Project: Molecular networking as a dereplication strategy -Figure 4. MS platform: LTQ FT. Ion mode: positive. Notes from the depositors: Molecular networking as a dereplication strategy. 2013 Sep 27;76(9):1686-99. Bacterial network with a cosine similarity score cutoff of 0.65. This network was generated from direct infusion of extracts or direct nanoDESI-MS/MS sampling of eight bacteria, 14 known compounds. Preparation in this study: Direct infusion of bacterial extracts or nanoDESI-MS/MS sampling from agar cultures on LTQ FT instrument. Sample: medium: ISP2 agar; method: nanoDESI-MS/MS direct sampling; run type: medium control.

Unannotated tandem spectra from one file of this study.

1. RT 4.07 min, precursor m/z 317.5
pk 129.0 347; pk 130.0 166; pk 137.0 83; pk 147.0 459; pk 147.9 69; pk 158.0 76; pk 170.1 83; pk 185.0 75; pk 185.9 112; pk 188.0 79; pk 189.0 50; pk 196.0 97; pk 196.9 85; pk 199.0 95; pk 200.0 50; pk 202.9 134; pk 204.0 81; pk 205.0 488; pk 227.0 83; pk 227.9 286; pk 229.0 97; pk 242.0 52; pk 243.0 49; pk 256.9 66; pk 259.1 116; pk 271.0 54; pk 272.0 208; pk 273.0 67; pk 274.0 96; pk 282.0 112; pk 298.1 236; pk 299.0 460; pk 300.0 999; pk 301.0 166; pk 307.8 226; pk 308.6 60.

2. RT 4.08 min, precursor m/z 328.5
pk 115.9 96; pk 166.9 133; pk 173.0 45; pk 196.9 77; pk 199.1 41; pk 211.0 94; pk 213.0 90; pk 215.1 57; pk 216.9 49; pk 229.0 57; pk 230.0 43; pk 283.0 47; pk 309.0 141; pk 310.0 999; pk 311.0 180; pk 318.1 42; pk 318.9 67.

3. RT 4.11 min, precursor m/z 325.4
pk 144.9 238; pk 155.9 136; pk 162.9 433; pk 166.0 150; pk 177.8 86; pk 192.9 87; pk 195.0 226; pk 211.0 278; pk 212.1 104; pk 213.0 111; pk 225.0 91; pk 225.9 111; pk 227.0 238; pk 229.1 253; pk 243.1 86; pk 250.0 88; pk 251.0 148; pk 254.1 113; pk 264.1 84; pk 270.8 342; pk 278.1 92; pk 278.9 195; pk 280.1 199; pk 281.0 130; pk 282.0 81; pk 288.9 299; pk 290.1 87; pk 296.2 160; pk 306.0 899; pk 307.1 999; pk 308.0 828; pk 309.0 103; pk 315.0 152; pk 315.5 123; pk 316.3 147; pk 318.7 86.

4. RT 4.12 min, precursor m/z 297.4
pk 104.0 114; pk 135.9 999; pk 163.0 103; pk 166.0 150; pk 236.9 42; pk 250.9 52; pk 278.0 131; pk 279.0 215; pk 280.0 167; pk 281.0 47.

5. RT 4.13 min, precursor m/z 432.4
pk 129.0 94; pk 202.9 73; pk 204.0 78; pk 205.1 81; pk 217.0 74; pk 228.0 73; pk 229.1 75; pk 243.2 60; pk 246.0 67; pk 258.1 65; pk 262.0 67; pk 263.0 229; pk 269.1 79; pk 269.9 66; pk 283.9 67; pk 285.8 116; pk 300.0 174; pk 301.1 85; pk 303.0 86; pk 304.1 97; pk 311.1 107; pk 316.1 66; pk 317.1 66; pk 324.8 201; pk 365.1 109; pk 387.0 221; pk 389.0 63; pk 395.1 110; pk 396.2 136; pk 397.1 198; pk 413.1 926; pk 414.1 999; pk 415.1 610; pk 422.3 123; pk 422.8 102; pk 423.8 67.

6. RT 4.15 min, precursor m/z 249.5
pk 129.0 70; pk 130.1 55; pk 148.0 74; pk 149.9 157; pk 188.9 999; pk 202.9 110; pk 205.1 44; pk 221.0 61; pk 230.0 100; pk 231.0 783; pk 232.0 158; pk 239.8 74.

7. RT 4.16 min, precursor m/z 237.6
pk 110.0 56; pk 120.0 84; pk 123.0 63; pk 137.9 122; pk 139.9 76; pk 145.9 213; pk 151.0 42; pk 164.0 70; pk 165.0 40; pk 165.9 999; pk 167.0 67; pk 191.0 191; pk 191.9 98; pk 193.1 50; pk 194.0 58; pk 201.0 98; pk 209.0 375; pk 210.0 49; pk 219.0 462; pk 219.9 392; pk 227.5 189; pk 228.5 260.

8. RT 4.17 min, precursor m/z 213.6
pk 70.0 205; pk 84.0 80; pk 110.0 81; pk 116.0 521; pk 123.0 128; pk 137.9 50; pk 167.0 176; pk 168.0 66; pk 169.0 105; pk 170.0 59; pk 185.0 170; pk 195.0 999; pk 196.0 766; pk 197.0 102.

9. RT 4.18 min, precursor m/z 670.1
pk 271.0 81; pk 288.7 126; pk 325.0 949; pk 327.0 116; pk 328.1 254; pk 347.0 231; pk 417.0 83; pk 424.2 110; pk 486.7 140; pk 505.0 83; pk 509.1 844; pk 524.2 95; pk 527.1 125; pk 536.1 95; pk 537.2 106; pk 539.1 143; pk 540.2 135; pk 541.1 158; pk 553.1 160; pk 554.1 93; pk 555.2 116; pk 556.1 119; pk 557.1 128; pk 570.1 114; pk 609.2 88; pk 625.1 150; pk 626.1 108; pk 633.1 118; pk 634.3 101; pk 650.0 139; pk 650.5 241; pk 651.3 791; pk 652.3 999; pk 653.2 541; pk 654.2 190; pk 660.7 113.

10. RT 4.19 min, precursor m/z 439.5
pk 211.0 58; pk 229.0 174; pk 230.0 84; pk 259.0 192; pk 265.1 41; pk 274.0 66; pk 277.0 42; pk 292.0 59; pk 308.1 98; pk 309.1 42; pk 310.1 50; pk 322.1 383; pk 323.1 68; pk 324.0 41; pk 325.2 57; pk 326.0 145; pk 327.0 98; pk 349.0 45; pk 349.9 44; pk 380.2 999; pk 381.3 323; pk 395.1 42; pk 404.2 50; pk 420.1 189; pk 421.1 363; pk 422.1 214; pk 423.0 52; pk 430.0 77; pk 430.9 82.

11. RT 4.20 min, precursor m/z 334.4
pk 118.1 63; pk 129.0 392; pk 147.0 114; pk 166.0 271; pk 175.0 63; pk 199.0 66; pk 200.0 87; pk 201.0 157; pk 201.9 76; pk 202.9 169; pk 203.9 78; pk 205.1 72; pk 214.0 83; pk 215.0 102; pk 216.0 103; pk 217.0 83; pk 218.0 71; pk 228.0 111; pk 229.0 118; pk 243.1 82; pk 244.0 79; pk 245.1 82; pk 262.1 70; pk 272.1 81; pk 273.0 50; pk 286.9 82; pk 288.0 48; pk 289.0 81; pk 298.1 103; pk 315.1 966; pk 316.1 999; pk 317.0 403; pk 318.1 60; pk 324.1 117; pk 324.6 103; pk 325.2 116.

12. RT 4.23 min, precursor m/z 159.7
pk 70.0 241; pk 87.0 56; pk 99.0 83; pk 112.9 598; pk 114.0 128; pk 115.0 999; pk 115.9 59; pk 117.0 61; pk 130.0 130; pk 130.9 172; pk 132.1 156; pk 140.9 185; pk 142.0 69.
